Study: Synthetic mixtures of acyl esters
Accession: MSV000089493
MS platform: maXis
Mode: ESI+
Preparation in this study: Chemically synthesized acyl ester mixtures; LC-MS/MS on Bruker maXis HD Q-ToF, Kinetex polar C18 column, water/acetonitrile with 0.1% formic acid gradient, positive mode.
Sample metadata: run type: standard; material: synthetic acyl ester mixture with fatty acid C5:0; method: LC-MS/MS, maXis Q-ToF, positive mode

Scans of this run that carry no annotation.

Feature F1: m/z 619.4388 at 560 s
(263.2422,4) (540.0100,6) (558.0190,6) (617.4121,7) (619.4407,100)

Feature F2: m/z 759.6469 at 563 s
(421.3302,17) (422.3291,5) (435.3460,8) (436.3510,4) (629.5521,5) (643.5457,5)
(643.5771,6) (659.5158,5) (757.6304,14) (759.6486,100)

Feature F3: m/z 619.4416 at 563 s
(477.9905,7) (540.0110,11) (619.4376,100)

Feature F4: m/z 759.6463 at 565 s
(169.0486,4) (421.3298,24) (422.3337,7) (435.3397,4) (629.5464,5) (643.5593,14)
(659.5320,7) (660.5308,4) (673.6218,4) (757.6248,8) (759.6476,100)

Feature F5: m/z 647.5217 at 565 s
(207.1405,2) (310.3101,2) (365.2696,3) (463.3710,4) (464.3798,2) (647.5222,100)

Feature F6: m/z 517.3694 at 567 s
(515.3580,13) (517.3717,100)

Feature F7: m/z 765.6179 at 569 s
(663.5489,17) (664.5575,4) (665.5590,3) (762.5991,7) (762.6507,7) (763.6088,7)
(765.6219,100)

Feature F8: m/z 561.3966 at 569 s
(282.2803,5) (559.3508,6) (559.3885,12) (561.3976,100)

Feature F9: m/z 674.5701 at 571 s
(234.1846,24) (674.5684,100)

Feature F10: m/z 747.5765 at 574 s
(307.1907,54) (308.2003,5) (324.3176,3) (577.4476,10) (578.4399,4) (744.6450,4)
(745.6364,9) (747.5797,100)

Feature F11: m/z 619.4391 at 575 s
(310.3083,8) (540.0035,13) (617.4333,5) (619.4432,100)

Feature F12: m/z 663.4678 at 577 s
(233.2264,5) (283.2648,6) (660.5878,6) (661.4385,6) (661.5416,27) (663.4642,100)

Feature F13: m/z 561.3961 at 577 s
(247.2431,9) (265.2541,21) (282.2772,4) (529.4907,4) (559.3179,4) (559.3927,4)
(559.4197,5) (561.3965,100)

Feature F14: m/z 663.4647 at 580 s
(307.1553,4) (351.2493,7) (352.3567,5) (661.4471,3) (661.5345,100) (663.4658,59)

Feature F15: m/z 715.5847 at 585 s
(345.2772,2) (359.2889,2) (379.2844,13) (393.2986,18) (394.3020,4) (405.2918,2)
(406.2986,2) (407.3175,2) (601.5167,3) (613.5164,14) (614.5261,6) (615.5327,5)
(713.4279,2) (715.5855,100)

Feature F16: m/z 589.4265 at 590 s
(587.4182,5) (589.4280,100)

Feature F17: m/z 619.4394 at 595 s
(455.9902,6) (477.9951,4) (540.0142,8) (558.0379,4) (617.4276,4) (619.4395,100)

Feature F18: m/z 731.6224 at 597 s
(449.3584,6) (463.3745,6) (731.6152,100)

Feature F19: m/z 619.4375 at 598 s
(393.9696,4) (477.9862,4) (540.0063,5) (558.0175,5) (617.4251,6) (619.4386,100)

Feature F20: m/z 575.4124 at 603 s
(573.3788,3) (573.4393,3) (575.4116,100)

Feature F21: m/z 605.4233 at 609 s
(286.2722,7) (602.5384,8) (603.4088,11) (603.5466,5) (605.4255,100)

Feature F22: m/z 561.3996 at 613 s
(559.3839,5) (559.4304,4) (561.3986,100)

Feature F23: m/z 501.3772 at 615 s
(501.3766,100)

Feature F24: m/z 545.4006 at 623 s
(195.1011,4) (543.3782,5) (545.4028,100)

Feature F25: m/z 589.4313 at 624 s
(587.4091,6) (589.4273,100)

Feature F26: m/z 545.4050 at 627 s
(545.4020,100)

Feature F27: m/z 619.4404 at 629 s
(540.0035,12) (558.0294,6) (619.4394,100)

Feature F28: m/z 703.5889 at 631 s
(195.1055,5) (262.2137,9) (703.5859,100)

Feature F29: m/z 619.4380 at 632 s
(332.2927,4) (540.0078,13) (558.0082,3) (619.4394,100)

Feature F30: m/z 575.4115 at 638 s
(573.4034,5) (575.4130,100)

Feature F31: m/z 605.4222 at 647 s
(603.4114,8) (605.4212,100)

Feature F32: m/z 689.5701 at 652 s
(235.1254,1) (249.1848,1) (250.1883,1) (463.3759,4) (464.3800,2) (689.5702,100)

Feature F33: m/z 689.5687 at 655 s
(249.1824,1) (463.3766,6) (464.3792,2) (587.4997,1) (689.5680,100)

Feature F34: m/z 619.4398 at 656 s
(247.2416,3) (282.2802,8) (283.2760,3) (300.2918,3) (347.2923,8) (455.9862,3)
(475.9934,4) (478.0021,3) (540.0063,13) (558.0171,3) (616.5688,4) (617.3307,4)
(617.4317,7) (617.5494,59) (619.4385,100)

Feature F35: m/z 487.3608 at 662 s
(235.1327,3) (485.2828,2) (485.3369,3) (487.3610,100)

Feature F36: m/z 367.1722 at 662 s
(163.0737,73) (179.0657,75) (181.0874,61) (191.0678,92) (193.0835,55) (209.0758,68)
(237.1079,100) (251.0868,59) (347.1785,59) (365.1911,74)

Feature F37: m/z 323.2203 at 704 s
(152.9438,7) (153.8928,16) (155.9340,8) (162.9732,5) (166.9245,7) (167.9171,6)
(168.9181,74) (168.9901,9) (169.9174,6) (170.9572,9) (171.9033,11) (180.9857,6)
(184.9347,7) (185.9299,11) (186.9270,100) (187.0000,21) (188.9252,8) (204.9418,5)
(244.9746,7) (246.9339,16) (321.1295,5)
